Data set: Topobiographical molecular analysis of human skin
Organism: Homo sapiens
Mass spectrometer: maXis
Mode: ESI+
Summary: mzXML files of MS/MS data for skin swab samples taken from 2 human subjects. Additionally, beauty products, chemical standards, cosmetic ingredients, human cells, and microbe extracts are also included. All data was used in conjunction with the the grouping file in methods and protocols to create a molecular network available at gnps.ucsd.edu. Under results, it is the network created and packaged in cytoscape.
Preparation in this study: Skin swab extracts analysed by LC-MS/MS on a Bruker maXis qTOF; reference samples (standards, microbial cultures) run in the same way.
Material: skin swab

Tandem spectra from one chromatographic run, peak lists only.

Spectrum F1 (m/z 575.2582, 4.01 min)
strong (>30%): 337.1046 261.1086
medium (5-30%): 556.3159 435.2188 339.1107 338.1066 325.1200 313.1900 297.1080 244.1013 185.1172 177.0937 100.1155 97.0671

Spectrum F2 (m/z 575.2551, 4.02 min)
strong (>30%): 337.1040 261.1089
medium (5-30%): 554.8912 547.1954 473.1534 464.2952 338.1105 337.2005 335.1239 313.1232 210.1533 123.0429 112.0484 99.0437

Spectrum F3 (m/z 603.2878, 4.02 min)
strong (>30%): 366.1400 365.1380
medium (5-30%): 583.3948 367.1380 365.1902 341.1176 320.1917 320.1170 312.1424 261.1100 179.0676 175.1360 140.0752 131.0851

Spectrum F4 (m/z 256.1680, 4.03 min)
strong (>30%): 163.0753 105.0333
medium (5-30%): 164.0800 106.0357
weak (<5%): 239.1301 238.1058 177.1598 165.0818 159.1003 153.0156 150.1347 119.0879 111.1160 103.0754

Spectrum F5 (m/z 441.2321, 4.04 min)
strong (>30%): 439.2033 425.3102 391.9428 353.1073 295.1476 261.1020 233.1502 213.0685 211.1054 189.0684 184.1177 175.1386 139.0488 132.0966

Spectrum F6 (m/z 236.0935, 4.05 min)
strong (>30%): 163.0753
medium (5-30%): 219.1511 177.0887 163.0255 155.0688 117.0919 105.0336
weak (<5%): 229.0909 185.0116 172.0059 161.0587 159.0350 133.0293 100.9930

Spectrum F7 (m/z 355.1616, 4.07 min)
strong (>30%): 236.0804
medium (5-30%): 346.7214 291.0764 261.0953 249.1465 237.0878 225.0493 189.0491 172.0574 161.0950 155.0681 127.0376 100.9901 95.0251

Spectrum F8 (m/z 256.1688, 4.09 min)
strong (>30%): 163.0755
medium (5-30%): 239.1283 164.0782 117.0908 105.0331
weak (<5%): 215.0241 123.0445 106.0365

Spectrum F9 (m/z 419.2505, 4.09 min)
strong (>30%): 402.2186 401.2152 231.1212 227.1264 213.1110
medium (5-30%): 403.2260 384.2084 383.2030 265.1102 246.1368 245.1370 228.1295 157.0817 140.1151

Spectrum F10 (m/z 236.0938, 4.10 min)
strong (>30%): 163.0751
medium (5-30%): 117.0901 105.0337

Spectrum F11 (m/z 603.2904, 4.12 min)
strong (>30%): 366.1397 365.1342 261.1119
medium (5-30%): 601.4417 601.1463 564.3727 365.1945 363.7628 211.1054 182.1518 168.1092 161.1355 147.0809 133.0887

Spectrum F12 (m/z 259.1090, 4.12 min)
strong (>30%): 257.2461 227.1152 217.1068 209.1601 177.0858 167.1450 165.0813 164.0777 136.0479 125.1335 121.1011 118.0963 103.0749 97.0358

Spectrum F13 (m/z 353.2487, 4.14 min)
strong (>30%): 351.2118 311.1245 301.2275 282.1673 240.1753 231.0511 225.0316 207.0978 196.1371 183.1127 165.1323 153.1263 127.1094 110.0726

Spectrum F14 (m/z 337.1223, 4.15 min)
strong (>30%): 335.2259 335.1839 335.1278 334.9947 323.1690 319.0561 310.1328 295.1133 250.0859 233.0742 136.0734 125.0601 114.0630

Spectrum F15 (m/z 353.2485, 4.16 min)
strong (>30%): 351.2129 351.1819
medium (5-30%): 313.2144 301.1964 275.2767 214.1784 213.9951 207.1406 184.1257 168.1103 152.0113 151.1131 114.0884 99.0436

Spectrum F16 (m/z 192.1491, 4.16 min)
strong (>30%): 119.0488
medium (5-30%): 190.1223 175.1438 175.1175 173.1315 167.9829 167.0950 166.0200 161.0597 153.0580 150.1176 140.1198 134.0586 91.0546

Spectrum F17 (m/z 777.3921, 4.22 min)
strong (>30%): 575.3264 555.2705 549.2481 486.2205 378.2530 357.1311 339.2328 267.1440 250.1582 227.1452 225.1092 197.1212 189.1231 143.0724

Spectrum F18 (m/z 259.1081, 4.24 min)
strong (>30%): 257.2447 257.0939 239.1689 225.1420 220.1936 215.1952 210.1302 187.1612 172.0555 143.0866 131.0532 125.0957 105.0318 103.0768

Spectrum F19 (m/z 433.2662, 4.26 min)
strong (>30%): 415.2333 245.1381 227.1272
medium (5-30%): 431.2762 417.2431 416.2342 398.2266 397.2230 246.1433 228.1310 189.1130 171.1016 125.0970 107.0871

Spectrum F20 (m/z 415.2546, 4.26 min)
strong (>30%): 397.2245 357.1798 329.9232 315.2798 301.1412 259.0898 235.1354 228.1371 227.1272 189.1139 181.0497 171.1000 125.0975 105.0745

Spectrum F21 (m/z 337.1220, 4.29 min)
strong (>30%): 335.2171 335.1766 318.8873 311.0508 296.1594 289.2140 269.1277 261.1566 255.8981 221.9643 209.1112 201.1077 124.0483

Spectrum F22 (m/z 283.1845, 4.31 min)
strong (>30%): 107.0491
medium (5-30%): 249.9446 249.1500 243.2355 210.2023 190.1295 189.1263 181.0819 174.1219 147.0807 139.1075 133.0654 126.0604 108.0515

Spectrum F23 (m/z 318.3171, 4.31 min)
strong (>30%): 297.1355 275.1417 274.2685 237.1869 236.0920 214.1059 150.0576 149.0612 145.1249 132.8529 132.0795 113.0609 105.0298 95.0872

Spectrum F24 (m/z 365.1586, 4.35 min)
strong (>30%): 363.3250 363.1768 349.2047 348.2114 344.1129 331.1991 250.1770 220.1374 213.0539 201.0850 153.0229 147.1219 134.1046 123.0831

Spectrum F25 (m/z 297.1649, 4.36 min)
strong (>30%): 107.0487
medium (5-30%): 275.2547 258.2490 257.2477 133.0649 108.0514
weak (<5%): 280.1304 278.1805 277.2205 276.2562 239.2334 153.1558 145.1008 109.1007

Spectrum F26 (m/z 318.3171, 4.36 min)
strong (>30%): 300.2001 282.1940 273.0317 265.1363 257.1590 257.1271 232.1009 179.1793 141.0510 123.1134 123.0781 115.0396 113.0968 106.0632

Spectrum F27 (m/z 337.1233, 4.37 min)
strong (>30%): 335.2160 320.2342 303.1975 297.0701 283.2537 276.0888 274.1201 255.1766 249.1780 224.0633 211.0946 201.1274 180.1226 129.0738

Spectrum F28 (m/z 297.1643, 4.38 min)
strong (>30%): 107.0491
medium (5-30%): 285.1023 277.1801 276.1945 275.2600 257.2479 251.1024 187.1732 139.1473 139.1144 134.0632 121.1010 108.0529 99.0476

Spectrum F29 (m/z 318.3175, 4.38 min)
strong (>30%): 316.2856 274.2782 263.1298 227.1361 225.1569 207.1293 205.1169 200.2093 178.1297 150.0689 109.1028 105.9322

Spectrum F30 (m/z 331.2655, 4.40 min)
strong (>30%): 295.2252 293.2101 277.2162 149.0603
medium (5-30%): 312.2232 296.2329 203.1281 195.1395 185.1189 169.1247 157.1218 155.1076 139.1109 105.0346

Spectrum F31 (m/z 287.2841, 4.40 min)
strong (>30%): 226.2157
medium (5-30%): 285.2812 270.2409 227.2212 189.1259 159.9692 122.9811 111.0846 105.0991 103.0788
weak (<5%): 271.2116 163.1507 139.0770 110.9756

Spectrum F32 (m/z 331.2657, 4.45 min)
strong (>30%): 295.2261 277.2161 149.0597
medium (5-30%): 311.2207 296.2283 293.2109 211.1293 189.1115 185.1185 169.1212 165.1295 157.1204 139.1131 113.0947

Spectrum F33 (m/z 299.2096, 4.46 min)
strong (>30%): 266.2470
medium (5-30%): 284.2600 275.2579 258.2556 257.2484 249.2202 248.2387 246.2201 236.2384 227.1182 183.1776 123.1185 106.0653 95.0853

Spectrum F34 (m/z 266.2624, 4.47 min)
strong (>30%): 264.2274 249.0714 248.2402 229.0849 199.9281 178.1642 176.9746 175.0044 154.1292 149.0963 121.0989 108.0821 98.9843 98.0569

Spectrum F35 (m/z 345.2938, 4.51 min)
strong (>30%): 226.2162 163.0742
medium (5-30%): 227.2178 164.0794 105.0353
weak (<5%): 313.2333 309.2001 295.2348 293.2125 276.1881 214.9329 202.1015 155.1093 106.0413

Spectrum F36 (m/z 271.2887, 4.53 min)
strong (>30%): 240.2307
medium (5-30%): 255.2531 254.2459 241.2342 155.1075
weak (<5%): 254.2090 242.2381 236.1714 221.1506 197.1046 190.1389 105.0318 96.0669 95.0873

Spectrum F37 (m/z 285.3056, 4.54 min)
strong (>30%): 240.2323
medium (5-30%): 241.2349
weak (<5%): 275.1120 247.1674 240.2720 215.1806 212.1467 177.1678 175.1492 167.1422 139.1473 111.0825 109.1052 103.1252

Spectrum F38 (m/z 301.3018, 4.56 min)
strong (>30%): 240.2320
medium (5-30%): 258.2513 241.2354
weak (<5%): 299.1848 259.2434 242.0957 233.0712 201.0485 189.1122 175.1439 139.0441 125.1001 107.0463 105.0379

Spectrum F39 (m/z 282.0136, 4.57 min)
strong (>30%): 240.2320
medium (5-30%): 265.1428 241.2334 221.1564 204.1034 197.0487 185.0495 177.1598 177.0434 164.9184 135.1173 129.0941 129.0512 111.1153

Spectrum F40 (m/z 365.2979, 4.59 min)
strong (>30%): 307.2714 262.2146 240.2306 126.0529
medium (5-30%): 363.2762 363.2498 349.2029 321.2973 310.2169 294.1545 276.2045 263.2181 179.0916 150.9690

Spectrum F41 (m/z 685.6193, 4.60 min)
strong (>30%): 344.2997 343.2944 241.2352 240.2331
medium (5-30%): 667.8292 380.6696 366.2771 365.2854 258.1516 213.1236 177.1122 169.1109 168.1015 128.9767

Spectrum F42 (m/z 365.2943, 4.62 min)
strong (>30%): 346.2813 333.2047 329.2086 283.1667 267.2740 243.0997 229.0879 209.1428 195.9255 178.9186 178.0076 166.1328 121.0945 111.1160

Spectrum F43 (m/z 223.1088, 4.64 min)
strong (>30%): 177.0538 149.0236
medium (5-30%): 215.1310 209.1629 195.1151 178.0549 160.9891 154.0330 150.0260 147.1171 137.0096 135.0803 109.0322 101.0648

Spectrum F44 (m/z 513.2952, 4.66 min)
strong (>30%): 511.2312 488.3007 479.3328 476.2186 402.1237 360.1356 359.1891 245.1865 213.1352 203.1343 198.0966 184.0745 124.0860 91.0557

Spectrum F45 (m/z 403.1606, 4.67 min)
strong (>30%): 183.0275
medium (5-30%): 401.2224 388.1249 373.0996 345.1009 330.0760 327.0514 301.0698 259.0643 256.0731 253.1530 211.0240 201.1146 109.0654

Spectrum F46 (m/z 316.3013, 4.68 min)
strong (>30%): 280.2646 149.0593
medium (5-30%): 298.2674 281.2703 278.2541 255.2053 251.2526 248.1436 178.1270 157.0306 139.0793 129.0173 111.1181 105.0315

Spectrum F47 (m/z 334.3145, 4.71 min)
strong (>30%): 332.3206 317.2863 316.2857 298.2709 150.0639 149.0601 105.0354
medium (5-30%): 324.1920 280.1937 279.1931 273.1186 199.1445 196.9984 120.0662

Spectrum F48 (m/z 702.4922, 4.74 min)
strong (>30%): 316.2845
medium (5-30%): 317.2866 298.2753 281.2622 280.2635 260.2361
weak (<5%): 409.1569 299.2745 278.2465 251.2616 250.2519 248.2345 214.2193 190.1197

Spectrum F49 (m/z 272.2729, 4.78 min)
strong (>30%): 254.2463
medium (5-30%): 256.2585 255.2550 240.2277 238.1860 224.2377 183.1720 173.0112 110.0309 109.1049 108.0917 107.0854 104.0702 93.0721

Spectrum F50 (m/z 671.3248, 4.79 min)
strong (>30%): 669.3322 669.2726 668.3242 652.2962 651.3196 645.0351 634.3497 464.2564 435.2601 434.2569 415.2824 345.1252 195.1054 133.0851

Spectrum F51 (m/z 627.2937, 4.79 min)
strong (>30%): 625.3734 625.2395 616.3376 607.2844 486.4747 418.4689 338.1935 331.2245 311.1946 250.1393 242.0833 171.1376 147.0761 102.0700

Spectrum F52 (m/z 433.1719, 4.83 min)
strong (>30%): 403.1002 387.0724 361.0907 345.0672 344.0504 327.0530 317.0607 309.0367 297.0462 257.0794 255.0645 164.0330 127.0422 121.0391

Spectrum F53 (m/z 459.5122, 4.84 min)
strong (>30%): 230.2484
medium (5-30%): 453.8335 433.5283 427.2055 407.2672 387.2769 386.2916 232.2525 231.2510 209.1141 165.0941 116.0720 113.0968 111.0448

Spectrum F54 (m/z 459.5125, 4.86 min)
strong (>30%): 230.2464
medium (5-30%): 439.2556 390.2641 351.2233 312.2514 308.2627 289.7216 277.1443 261.1117 231.2465 230.2088 193.1195 165.0455 141.0912

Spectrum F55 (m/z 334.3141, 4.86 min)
strong (>30%): 316.2845 298.2729 149.0592
medium (5-30%): 332.3214 317.2922 299.2881 280.2617 253.2052 233.2201 195.1056 150.0597 135.9089 133.9459 122.9238

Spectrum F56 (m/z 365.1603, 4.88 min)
strong (>30%): 324.8690 287.2058 282.1640 280.1638 243.0995 209.1169 199.0996 159.1003 156.0764 155.0983 129.0693 117.0744 115.9777 110.0727

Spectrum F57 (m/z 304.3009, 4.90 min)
strong (>30%): 287.2783 286.2733 269.2664 268.2626
medium (5-30%): 256.2634 250.2486 227.2320 171.1120 165.1246 122.0963 113.0597 100.0653 97.1024 95.0814

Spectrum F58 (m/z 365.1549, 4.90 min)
strong (>30%): 363.2167 345.2536 345.2129 330.1688 320.2663 275.0789 229.0638 225.1181 165.1016 156.0751 135.1196 117.0937 105.0349 93.0439

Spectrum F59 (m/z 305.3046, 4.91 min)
strong (>30%): 286.2743 268.2635
medium (5-30%): 303.2079 295.0792 269.2674 267.9179 263.1588 256.2689 251.2368 250.2511 205.1255 165.0071 143.1032 113.0608

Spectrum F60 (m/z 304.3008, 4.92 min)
strong (>30%): 286.2729 268.2641 113.0597
medium (5-30%): 302.1566 289.2141 256.2683 225.2166 189.1614 171.1076 145.1128 130.0696 123.1178 122.0832 114.0630

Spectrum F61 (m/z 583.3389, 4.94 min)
strong (>30%): 581.3705 581.3138 567.3239 535.3130 436.2315 427.3412 395.2087 365.1363 359.2195 359.1629 280.7332 171.1371 167.0977 126.1006

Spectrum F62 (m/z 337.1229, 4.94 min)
strong (>30%): 335.2134 335.1797 335.1387 304.1921 301.1862 264.0983 252.1022 243.0309 229.1452 222.0710 211.0951 137.0586 105.0679 93.0644

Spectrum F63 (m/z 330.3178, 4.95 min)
strong (>30%): 312.2879 294.2805 149.0593
medium (5-30%): 296.2875 295.2795 265.2776 264.2670 201.9856 150.0629 123.0694 115.0376 111.1172 105.0343 98.9845

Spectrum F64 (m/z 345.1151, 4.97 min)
strong (>30%): 163.0744
medium (5-30%): 330.3119 329.0663 309.1989 297.0361 287.0521 274.1500 253.0523 240.2300 201.0535 189.1127 136.0524 121.0655 105.0340

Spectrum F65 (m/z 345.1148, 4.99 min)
strong (>30%): 330.3029 287.0497 171.1004 163.0745 157.0842 105.0323
medium (5-30%): 330.0677 328.2200 294.2807 240.0676 185.0685 176.0502 164.0779 139.1122

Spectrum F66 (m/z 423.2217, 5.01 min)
strong (>30%): 416.7993 407.3051 273.2060 248.1279 235.9393 221.1594 219.2035 171.1384 157.1252 153.0968 127.1095 114.1034 111.0469
medium (5-30%): 252.1275

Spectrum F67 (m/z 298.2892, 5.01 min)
strong (>30%): 280.2626 163.0736
medium (5-30%): 282.2792 281.2664 276.2627 275.2553 257.2477 250.2534 239.2375 239.1598 164.0764 123.1213 109.1054 101.0594

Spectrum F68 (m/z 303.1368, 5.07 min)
strong (>30%): 285.2809 278.1277 260.2707 240.2310 238.2291 236.1043 221.0146 215.1282 212.9438 181.0806 141.0865 141.0582 122.1074 113.0588

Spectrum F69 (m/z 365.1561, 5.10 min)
strong (>30%): 363.3612 363.2621 363.2137 348.1931 283.1033 267.1734 238.1462 234.0588 190.1307 190.1060 181.1943 169.9056 163.0745 162.0302

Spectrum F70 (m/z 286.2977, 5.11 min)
strong (>30%): 268.2632
medium (5-30%): 270.2737 269.2642 252.1307 250.2560 241.2489 238.2519 139.1145 138.9223 121.1033 118.9274 117.0916 103.0788 97.0632

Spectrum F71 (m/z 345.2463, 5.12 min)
strong (>30%): 163.0762 105.0335
medium (5-30%): 342.3729 330.3009 311.2124 310.2171 309.2040 240.2341 199.1707 181.1577 163.1468 155.1083 129.0554 97.0691

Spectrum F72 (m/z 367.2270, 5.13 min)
strong (>30%): 365.1355
medium (5-30%): 365.2270 365.1978 309.2479 300.1211 283.1569 276.7567 237.1073 193.1168 176.1426 157.0855 149.0430 107.0854

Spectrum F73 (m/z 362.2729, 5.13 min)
strong (>30%): 163.0757 105.0331
medium (5-30%): 360.3509 335.9562 321.1602 262.1472 254.9799 253.0977 199.1693 164.0789 163.1126 111.0450 106.0345 101.0642

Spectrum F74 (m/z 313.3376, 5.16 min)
strong (>30%): 268.2631 149.0588 105.0338
medium (5-30%): 311.1666 269.2669 257.1049 254.1582 248.8957 236.0430 214.0941 177.0328 159.1178 112.0842 106.0407

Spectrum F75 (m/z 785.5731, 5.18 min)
strong (>30%): 371.3273 268.2638
medium (5-30%): 372.3304 269.2658
weak (<5%): 211.2041

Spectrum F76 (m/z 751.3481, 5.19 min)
strong (>30%): 437.1938
medium (5-30%): 439.1962 438.1961 415.2054 406.2205 382.8994 340.3211 303.1145 290.1446 217.1097 199.1717 163.0795 125.0601 119.0874

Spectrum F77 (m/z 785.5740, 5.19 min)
strong (>30%): 371.3265 268.2637
medium (5-30%): 372.3288 269.2659
weak (<5%): 437.1881 373.3339

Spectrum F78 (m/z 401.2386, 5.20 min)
strong (>30%): 201.1117 111.0455
medium (5-30%): 399.2282 361.0945 273.1696 264.0755 255.1645 202.1126 196.0914 191.1077 186.0895 182.1160 142.0776 101.0574

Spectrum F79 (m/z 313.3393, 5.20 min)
strong (>30%): 279.2290 269.2742 268.2621 149.0590
medium (5-30%): 295.2286 294.2779 197.1882 185.1198 177.0963 163.1430 141.1266 114.1033 113.0968 105.0338

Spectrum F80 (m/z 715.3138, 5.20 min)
strong (>30%): 177.0543 145.0281
medium (5-30%): 329.1653 327.1576 295.1328 248.0604 203.1086 189.0931 178.0596 159.0852 149.0574 146.0281 137.0596 117.0319

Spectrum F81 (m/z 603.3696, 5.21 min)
strong (>30%): 585.3260 415.2328 397.2227 227.1283
medium (5-30%): 586.3309 568.3199 567.3153 416.2359 398.2238 228.1303 153.0905 125.0960
weak (<5%): 549.3052 97.1006

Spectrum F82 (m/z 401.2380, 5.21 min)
strong (>30%): 399.1803 273.1714 255.1586 219.1240 201.1116 191.1100 151.0398 131.0868 101.0602
medium (5-30%): 364.2788 307.0699 300.2967 253.1387 117.0550

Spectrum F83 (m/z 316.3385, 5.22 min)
strong (>30%): 149.0592 105.0329
medium (5-30%): 282.2776 279.1398 273.2322 273.1008 270.2760 269.2692 165.0506 150.0638 121.1032 106.0346 97.0612 91.0539

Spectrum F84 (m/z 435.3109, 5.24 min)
strong (>30%): 432.2501 417.2692 396.2133 365.1294 339.1633 321.1459 300.2072 238.1033 237.1226 215.1427 155.1132 136.0851 113.0630 108.0897

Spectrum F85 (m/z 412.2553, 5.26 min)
strong (>30%): 177.0909
medium (5-30%): 377.1958 273.1700 201.1113 195.1016 178.0941 105.0336
weak (<5%): 395.2060 378.1977 274.1718 202.1153 196.1057 179.0988 119.0859

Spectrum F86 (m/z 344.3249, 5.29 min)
strong (>30%): 308.2950 163.0764
medium (5-30%): 327.3106 326.3030 309.2960 296.2895 293.2057 278.2816 195.1332 164.0748 137.1360 125.1090 106.0407 105.0357

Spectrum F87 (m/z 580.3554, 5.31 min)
strong (>30%): 337.1043 335.2191
medium (5-30%): 578.3442 541.3729 338.1076 337.1931 336.1237 335.1229 334.2019 305.1671 271.1592 266.2077 213.1672 151.0618

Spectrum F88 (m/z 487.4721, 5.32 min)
strong (>30%): 244.2258
medium (5-30%): 476.8015 472.2541 455.2389 398.2379 359.9317 315.1315 275.2009 266.2088 252.1652 245.2312 188.1319 157.1053 107.0504

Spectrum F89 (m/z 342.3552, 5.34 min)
strong (>30%): 163.0747
medium (5-30%): 325.1986 309.1112 308.2945 304.1398 299.2938 289.2241 199.1304 183.1019 178.1216 165.0837 164.0806 123.0803 105.0313

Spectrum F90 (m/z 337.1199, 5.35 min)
strong (>30%): 335.2170
medium (5-30%): 335.1183 317.2066 305.1357 191.1462 143.0961 95.0872

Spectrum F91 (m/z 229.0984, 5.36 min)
strong (>30%): 151.0389
medium (5-30%): 189.0846 186.9909 181.0522 164.9406 163.9386 159.0073 152.0627 152.0419 149.0573 145.9281 143.1079 110.1059 105.0338
